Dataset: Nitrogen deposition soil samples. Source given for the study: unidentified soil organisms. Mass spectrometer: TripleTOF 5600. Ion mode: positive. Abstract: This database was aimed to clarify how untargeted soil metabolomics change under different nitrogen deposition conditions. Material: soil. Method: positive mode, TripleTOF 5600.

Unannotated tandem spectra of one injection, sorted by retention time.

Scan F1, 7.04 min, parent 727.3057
(286.1163, 955)
(298.2638, 34)
(318.2462, 174)
(319.2486, 70)
(432.2770, 81)
(432.3769, 81)
(463.1447, 168)
(637.4368, 197)
(673.4293, 51)
(682.4761, 153)
(727.3112, 999)

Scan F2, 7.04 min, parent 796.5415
(89.0586, 39)
(133.0842, 196)
(277.2168, 125)
(286.1166, 116)
(382.2476, 53)
(779.4950, 57)
(796.5515, 999)

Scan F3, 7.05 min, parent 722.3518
(103.0528, 41)
(131.0472, 156)
(161.0599, 47)
(162.0676, 57)
(163.0743, 160)
(177.0561, 30)
(179.0723, 159)
(215.0625, 71)
(215.0752, 59)
(215.0887, 22)
(307.0994, 516)
(318.2385, 40)
(323.1309, 53)
(339.1205, 999)
(395.1865, 44)
(427.2261, 31)
(441.1932, 257)
(687.4647, 39)

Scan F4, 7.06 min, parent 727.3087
(137.0533, 33)
(185.0520, 172)
(200.0406, 40)
(286.1187, 543)
(291.0967, 72)
(292.1066, 96)
(727.3054, 999)

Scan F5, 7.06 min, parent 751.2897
(69.0364, 670)
(155.0696, 646)
(241.1047, 95)
(259.1173, 172)
(297.0618, 315)
(297.0717, 53)
(315.0711, 162)
(337.1146, 112)
(367.1467, 58)
(383.1026, 866)
(385.1388, 120)
(401.1077, 183)
(488.1682, 606)
(555.1918, 431)
(573.1920, 146)
(708.2640, 244)
(708.2798, 81)
(711.2856, 244)
(751.2902, 999)

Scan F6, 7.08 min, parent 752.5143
(69.0308, 47)
(87.0413, 12)
(89.0622, 59)
(133.0818, 88)
(155.0727, 220)
(177.1096, 67)
(233.1930, 19)
(241.1047, 39)
(277.2289, 127)
(299.1035, 66)
(321.2379, 45)
(409.3490, 103)
(455.2211, 108)
(455.3191, 27)
(735.4655, 413)
(735.5127, 172)
(752.5215, 999)

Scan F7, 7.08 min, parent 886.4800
(120.0777, 14)
(219.1456, 12)
(245.0862, 31)
(247.1413, 44)
(295.1506, 41)
(323.1330, 15)
(328.2027, 5)
(349.1883, 23)
(394.2163, 110)
(448.2569, 21)
(453.1757, 6)
(465.2928, 48)
(471.2101, 42)
(493.2849, 15)
(513.2845, 25)
(547.3339, 46)
(573.2633, 33)
(574.3375, 7)
(595.3359, 105)
(640.3440, 70)
(694.3966, 88)
(739.3867, 15)
(759.4440, 23)
(787.3981, 74)
(787.4404, 102)
(858.4534, 16)
(858.5041, 102)
(868.4535, 25)
(868.4869, 8)
(868.5140, 16)
(886.4861, 999)

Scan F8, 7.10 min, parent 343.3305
(41.0442, 163)
(46.0679, 999)
(65.0403, 95)
(67.0595, 192)
(69.0703, 98)
(81.0696, 245)
(83.0873, 71)
(85.0655, 36)
(95.0844, 172)
(97.0645, 116)
(105.0692, 161)
(107.0876, 243)
(210.1904, 114)
(245.2263, 488)
(263.2455, 254)
(280.2610, 393)
(298.2636, 203)
(308.2731, 275)

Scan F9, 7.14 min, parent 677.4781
(280.2622, 30)
(296.2617, 34)
(318.2084, 21)
(318.2390, 53)
(334.2043, 569)
(335.2068, 23)
(352.2136, 37)
(364.2132, 31)
(364.2808, 52)
(380.2111, 999)
(380.2695, 39)
(381.2208, 84)
(382.2233, 184)
(631.4702, 367)
(642.3837, 41)
(659.4098, 46)

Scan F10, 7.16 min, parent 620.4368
(45.0364, 19)
(57.0746, 20)
(87.0437, 20)
(89.0605, 106)
(121.0643, 34)
(131.0713, 8)
(133.0854, 97)
(147.0835, 20)
(165.0925, 30)
(167.1097, 11)
(175.0908, 13)
(177.1110, 46)
(189.1651, 18)
(191.1080, 20)
(209.1160, 12)
(221.1384, 9)
(233.1903, 69)
(235.1343, 16)
(261.2178, 9)
(277.2147, 123)
(279.2372, 11)
(280.2620, 12)
(296.2589, 31)
(296.2709, 11)
(318.2344, 31)
(320.2538, 40)
(321.2459, 57)
(321.2854, 10)
(322.2650, 23)
(403.2386, 15)
(491.2643, 23)
(491.2885, 55)
(559.3789, 10)
(603.4055, 415)
(603.4507, 9)
(620.4298, 999)

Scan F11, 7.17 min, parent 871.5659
(161.0616, 33)
(193.0865, 110)
(261.2183, 56)
(263.1316, 33)
(279.2283, 156)
(279.2544, 25)
(295.1505, 26)
(296.2570, 999)
(323.1305, 108)
(425.1882, 36)
(425.2113, 29)
(457.2230, 76)
(576.3116, 44)

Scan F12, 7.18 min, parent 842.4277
(80.0495, 254)
(85.0654, 146)
(131.0515, 182)
(137.0593, 149)
(147.0484, 154)
(161.0583, 605)
(163.0729, 243)
(177.0554, 380)
(179.0691, 489)
(199.0731, 314)
(215.0726, 582)
(233.0853, 267)
(263.1314, 206)
(291.0987, 515)
(301.1366, 165)
(307.0949, 999)
(317.1309, 509)
(317.1524, 226)
(318.2258, 170)
(323.1289, 942)
(339.1200, 907)
(393.1740, 472)
(425.1980, 884)
(434.1624, 199)
(441.1856, 267)
(441.1945, 334)
(441.2054, 334)
(483.1740, 210)
(511.2001, 215)
(527.2520, 292)
(527.2775, 365)
(531.3818, 293)
(543.2297, 333)
(543.2533, 555)
(547.1697, 223)
(687.3304, 625)

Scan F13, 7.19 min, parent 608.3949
(67.0579, 26)
(95.0866, 31)
(109.0978, 28)
(123.1162, 24)
(149.1306, 22)
(153.1305, 31)
(175.1446, 21)
(243.2088, 47)
(261.2190, 124)
(278.2495, 104)
(279.2308, 325)
(281.2220, 37)
(296.2251, 28)
(296.2582, 999)
(297.2491, 45)
(297.2704, 62)
(313.2879, 25)
(349.2893, 27)
(423.3274, 52)
(451.3316, 34)
(608.3943, 35)

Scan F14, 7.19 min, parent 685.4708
(86.0972, 44)
(133.0647, 27)
(134.0636, 55)
(147.0800, 43)
(170.1207, 47)
(173.0923, 47)
(181.0800, 48)
(227.1690, 27)
(247.1425, 112)
(253.2291, 57)
(278.2455, 139)
(279.2303, 129)
(296.2597, 999)
(315.2159, 85)
(318.2427, 255)
(360.2298, 90)
(373.1938, 69)
(390.2258, 153)
(390.2432, 47)
(425.3130, 49)
(429.0775, 25)
(430.0860, 99)
(431.0810, 74)
(459.3043, 102)
(538.4089, 55)
(544.3968, 56)
(586.3754, 87)
(657.4602, 46)
(685.4669, 667)

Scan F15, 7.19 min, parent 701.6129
(105.0671, 23)
(318.2348, 163)
(355.2992, 86)
(367.3050, 175)
(384.3113, 247)
(384.3317, 335)
(401.3582, 642)
(665.5515, 118)
(665.5876, 999)
(665.6316, 472)
(683.6110, 239)
(685.4427, 90)
(685.4808, 300)
(701.6130, 637)

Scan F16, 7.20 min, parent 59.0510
(41.0431, 23)
(42.0124, 103)
(42.0168, 39)
(43.0200, 999)
(59.0502, 72)

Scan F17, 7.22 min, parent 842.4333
(80.0496, 507)
(147.0478, 103)
(161.0596, 322)
(163.0762, 453)
(179.0688, 736)
(187.0846, 175)
(199.0721, 490)
(217.0820, 100)
(279.1473, 114)
(291.0962, 346)
(301.1404, 177)
(317.1461, 211)
(321.1113, 305)
(322.1230, 183)
(323.1276, 274)
(339.1246, 125)
(353.1564, 128)
(359.1334, 145)
(393.1627, 236)
(423.1837, 367)
(425.1929, 245)
(441.1829, 161)
(451.1704, 145)
(461.1949, 146)
(483.1688, 262)
(483.1827, 112)
(543.2578, 357)
(553.2150, 318)
(585.2378, 309)
(585.2570, 247)
(603.2587, 146)
(687.3088, 664)
(705.3273, 474)
(785.3339, 238)
(785.3711, 334)
(785.4091, 999)

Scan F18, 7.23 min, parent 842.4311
(80.0517, 191)
(107.0504, 54)
(131.0509, 172)
(133.0644, 53)
(161.0600, 428)
(163.0756, 75)
(179.0703, 443)
(199.0743, 403)
(279.1251, 65)
(290.1493, 133)
(291.0946, 89)
(307.0927, 69)
(321.1189, 268)
(322.1347, 94)
(323.1315, 211)
(339.1210, 72)
(359.1267, 99)
(367.1157, 50)
(393.1626, 129)
(393.1871, 78)
(423.1790, 201)
(423.2026, 80)
(425.2000, 376)
(441.1901, 151)
(451.1424, 138)
(461.1817, 140)
(461.1908, 84)
(483.1781, 501)
(585.2376, 441)
(585.2643, 283)
(603.2542, 144)
(687.3077, 581)
(687.3557, 103)
(705.3372, 381)
(723.3494, 105)
(842.4189, 999)

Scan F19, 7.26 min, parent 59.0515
(41.0443, 54)
(42.0142, 109)
(43.0207, 999)
(53.0048, 26)
(59.0479, 23)

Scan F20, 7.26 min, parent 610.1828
(73.0434, 25)
(93.0694, 28)
(95.0842, 33)
(109.1002, 20)
(127.1108, 54)
(135.1148, 34)
(155.1393, 48)
(169.1154, 50)
(170.1262, 38)
(221.0868, 200)
(261.2216, 140)
(263.2421, 47)
(267.0038, 110)
(278.2348, 32)
(279.2321, 320)
(280.2285, 40)
(280.2596, 257)
(281.0479, 129)
(281.2368, 48)
(296.2568, 999)
(296.2886, 33)
(297.2622, 232)
(298.2625, 214)
(298.2807, 50)
(326.9754, 104)
(355.0720, 459)
(355.0842, 72)
(400.9769, 29)
(600.8664, 24)
(610.1914, 475)

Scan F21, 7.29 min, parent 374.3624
(70.0665, 20)
(88.0785, 50)
(102.0877, 16)
(107.0475, 11)
(111.0437, 17)
(134.0743, 18)
(146.1158, 13)
(163.0704, 14)
(312.3242, 477)
(356.3544, 136)
(374.3633, 999)

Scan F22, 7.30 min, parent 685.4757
(121.0641, 21)
(133.0643, 235)
(135.1271, 90)
(147.0795, 71)
(163.0876, 74)
(169.1201, 76)
(181.0818, 26)
(186.1488, 53)
(196.1360, 449)
(214.1478, 142)
(219.0995, 86)
(233.2221, 59)
(279.2300, 97)
(296.2601, 999)
(373.1881, 244)
(373.2107, 75)
(386.3453, 76)
(390.2251, 269)
(640.4086, 148)
(685.4664, 860)

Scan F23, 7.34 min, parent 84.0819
(41.0432, 233)
(42.0377, 999)
(43.0588, 129)
(53.0045, 29)
(57.9381, 93)

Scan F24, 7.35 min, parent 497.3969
(81.0718, 999)
(95.0842, 433)
(133.0644, 341)
(440.1573, 931)
(479.2769, 648)

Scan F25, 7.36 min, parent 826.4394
(131.0477, 100)
(163.0815, 111)
(280.2679, 63)
(291.1042, 64)
(323.1272, 853)
(323.1579, 22)
(340.1278, 23)
(425.1952, 999)

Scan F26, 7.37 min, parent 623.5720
(83.0833, 47)
(91.0542, 25)
(95.0857, 38)
(97.0977, 268)
(109.0654, 27)
(133.1060, 30)
(135.1212, 90)
(137.1010, 61)
(137.1341, 61)
(147.1153, 94)
(149.1347, 79)
(163.1451, 198)
(173.1282, 68)
(179.1392, 104)
(189.1650, 142)
(197.1521, 327)
(198.1887, 437)
(214.1754, 76)
(219.2195, 77)
(235.2408, 79)
(245.2274, 202)
(263.2312, 315)
(280.2586, 754)
(281.2496, 238)
(291.2650, 309)
(298.2729, 891)
(308.2943, 999)

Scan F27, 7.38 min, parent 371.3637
(41.0426, 25)
(46.0675, 65)
(67.0548, 47)
(69.0707, 48)
(71.0884, 65)
(73.0484, 604)
(74.0974, 304)
(80.0520, 52)
(81.0719, 121)
(121.1009, 63)
(123.1139, 85)
(133.0988, 44)
(137.1301, 67)
(222.9361, 129)
(248.9810, 30)
(250.9702, 487)
(265.0292, 94)
(266.9972, 999)
(281.0529, 354)
(308.2993, 202)
(335.2912, 246)
(336.2954, 70)
(353.3643, 54)
(355.0720, 703)
(356.0716, 72)

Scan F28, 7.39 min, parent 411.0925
(93.0667, 50)
(95.0833, 17)
(149.0439, 21)
(207.0345, 275)
(225.0444, 52)
(263.2438, 56)
(393.2610, 172)
(411.0963, 999)

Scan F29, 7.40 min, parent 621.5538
(220.1295, 192)
(233.2190, 66)
(277.2240, 215)
(279.2325, 144)
(291.2626, 478)
(296.2574, 999)
(298.2765, 112)
(307.2215, 76)
(307.2683, 453)
(308.3000, 227)
(322.2526, 232)
(324.2803, 310)
(324.2994, 78)
(346.3260, 321)

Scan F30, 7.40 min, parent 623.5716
(95.0789, 33)
(95.0871, 49)
(97.1040, 88)
(107.0834, 93)
(109.1040, 59)
(111.1152, 36)
(114.0910, 60)
(121.1044, 49)
(123.1162, 50)
(128.1058, 38)
(129.0924, 38)
(133.0978, 52)
(139.1539, 40)
(147.1207, 109)
(149.1311, 41)
(151.1157, 55)
(161.1329, 43)
(165.1287, 43)
(179.1433, 45)
(181.1656, 45)
(183.1682, 61)
(184.1689, 107)
(189.1628, 70)
(189.1687, 31)
(193.1923, 31)
(198.1878, 118)
(200.1671, 64)
(214.1740, 123)
(245.2240, 202)
(263.2344, 380)
(273.2539, 296)
(280.2617, 778)
(281.2523, 320)
(291.2710, 430)
(298.2745, 999)
(308.2969, 932)

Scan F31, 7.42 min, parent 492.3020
(57.0397, 33)
(91.0558, 91)
(93.0737, 77)
(105.0695, 291)
(107.0482, 219)
(116.9662, 181)
(119.0504, 64)
(119.0875, 96)
(121.0657, 192)
(131.0477, 84)
(131.0851, 92)
(133.0638, 703)
(134.9825, 68)
(144.0592, 53)
(145.0656, 333)
(147.0816, 124)
(159.0768, 330)
(161.0977, 37)
(163.0743, 871)
(171.0793, 229)
(177.0856, 117)
(189.0898, 350)
(189.1034, 80)
(195.0365, 999)
(215.1462, 43)
(251.1046, 104)
(265.1286, 119)
(269.1153, 48)
(277.1204, 146)
(295.1216, 50)
(303.2331, 102)
(307.1341, 38)
(313.2204, 52)
(325.1317, 132)
(325.1473, 158)
(339.1598, 81)

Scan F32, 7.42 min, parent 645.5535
(280.2745, 105)
(319.2366, 28)
(320.2553, 999)
(346.3273, 59)
(347.2122, 39)
(348.2223, 58)
(348.2596, 78)
(348.2905, 967)

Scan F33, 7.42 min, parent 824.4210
(77.0409, 76)
(131.0514, 174)
(161.0583, 385)
(161.0678, 55)
(163.0751, 360)
(179.0755, 335)
(199.0747, 246)
(217.0876, 64)
(291.1014, 111)
(307.0951, 114)
(322.1269, 234)
(337.1078, 398)
(339.1195, 160)
(424.1763, 134)
(451.1436, 92)
(451.1751, 139)
(455.1651, 46)
(483.1762, 999)
(483.2021, 72)
(553.2249, 358)
(555.2632, 205)
(585.2436, 895)
(585.3004, 105)
(603.2787, 160)
(687.3157, 284)
(705.2936, 173)
(705.3331, 289)
(807.5007, 185)

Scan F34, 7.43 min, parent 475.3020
(83.0834, 586)
(105.0695, 494)
(109.1008, 168)
(133.0665, 835)
(159.0783, 811)
(179.1010, 646)
(207.1605, 926)
(303.2255, 840)
(429.1096, 999)

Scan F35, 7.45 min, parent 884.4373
(149.0249, 22)
(155.0672, 44)
(161.0637, 45)
(173.0987, 94)
(209.0797, 180)
(291.1051, 152)
(319.0998, 476)
(351.1233, 999)
(351.1461, 100)
(421.1714, 55)
(453.1770, 285)
(453.2007, 189)
(849.4528, 52)
(884.4324, 53)

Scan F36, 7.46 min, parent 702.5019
(105.0717, 72)
(121.0975, 34)
(133.0658, 72)
(143.0842, 37)
(175.1097, 103)
(227.1981, 421)
(308.2942, 82)
(318.2435, 83)
(384.3279, 456)
(385.3299, 472)
(385.3569, 152)
(386.3414, 183)
(387.2259, 122)
(390.2257, 92)
(402.3277, 93)
(402.3456, 140)
(402.3617, 124)
(405.2084, 94)
(405.2525, 156)
(666.5877, 999)
(666.6124, 939)
(667.5959, 40)
(667.6163, 321)
(684.6104, 548)
(702.4929, 308)

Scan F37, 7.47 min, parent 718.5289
(71.0890, 33)
(89.0612, 81)
(95.0854, 26)
(133.0858, 46)
(177.1143, 87)
(243.2345, 41)
(346.2759, 49)
(348.2802, 74)
(355.3031, 74)
(384.3121, 335)
(395.1638, 26)
(395.1843, 78)
(401.3570, 408)
(665.5873, 999)
(683.4705, 69)
(683.6072, 69)
(701.4837, 35)
(701.5171, 209)
(701.6116, 503)
(701.6431, 348)
(718.5319, 916)

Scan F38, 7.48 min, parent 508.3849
(105.0688, 58)
(106.0757, 21)
(109.1041, 31)
(133.1029, 23)
(179.1767, 27)
(203.1741, 28)
(325.2706, 197)
(381.2912, 381)
(399.2984, 79)
(399.3177, 93)
(455.3260, 64)
(455.3535, 28)
(473.3441, 999)
(473.3959, 29)

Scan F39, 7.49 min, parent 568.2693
(80.0509, 999)
(105.0687, 440)
(249.1126, 49)
(280.2577, 360)
(489.2338, 612)
(568.2622, 146)

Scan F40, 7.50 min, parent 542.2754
(80.0469, 26)
(89.0631, 54)
(101.0615, 58)
(103.0498, 29)
(133.0897, 33)
(217.1021, 169)
(289.0883, 244)
(348.2867, 214)
(371.2186, 110)
(391.1530, 565)
(423.1798, 999)
(479.3019, 125)
(479.3514, 125)
